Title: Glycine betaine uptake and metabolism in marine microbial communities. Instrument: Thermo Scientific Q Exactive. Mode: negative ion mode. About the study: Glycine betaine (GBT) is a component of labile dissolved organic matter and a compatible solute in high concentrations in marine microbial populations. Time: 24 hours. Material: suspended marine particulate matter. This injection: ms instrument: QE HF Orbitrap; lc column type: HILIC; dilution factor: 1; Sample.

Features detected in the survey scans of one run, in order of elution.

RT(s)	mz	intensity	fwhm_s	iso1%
284	227.995	2.1e5	13	-
284	252.930	1.2e5	12	-
284	336.328	8.5e4	10	-
285	61.017	4.1e5	10	-
285	61.983	2.1e5	12	-
285	273.917	1.3e5	29	-
287	61.991	2.0e5	16	-
287	161.913	9.1e4	9	-
288	61.027	3.2e5	32	-
288	194.076	9.1e4	8	-
289	90.970	1.8e5	39	-
290	129.091	1.5e5	8	-
290	154.087	1.4e5	8	-
291	148.051	3.2e5	9	-
291	68.013	3.0e5	12	-
291	110.035	2.8e5	21	-
291	111.055	2.4e5	36	-
291	100.039	1.3e5	28	-
291	76.969	1.1e5	10	-
292	65.013	5.3e5	8	-
292	92.024	3.9e5	7	-
292	124.051	1.9e5	10	-
292	357.062	1.7e5	26	-
294	163.062	2.7e5	13	-
294	178.027	1.4e5	14	-
295	60.973	1.5e5	9	-
295	102.055	9.0e4	6	-
297	120.056	5.2e5	13	-
297	145.051	5.2e5	5	-
297	171.067	4.5e5	8	-
297	130.040	4.5e5	7	-
297	118.040	4.4e5	7	-
297	157.051	3.9e5	6	-
297	133.051	3.4e5	8	-
297	131.035	3.1e5	11	-
297	105.045	3.0e5	8	-
297	147.067	2.8e5	8	-
297	159.067	2.3e5	9	-
297	74.990	2.3e5	18	-
297	198.078	1.8e5	8	-
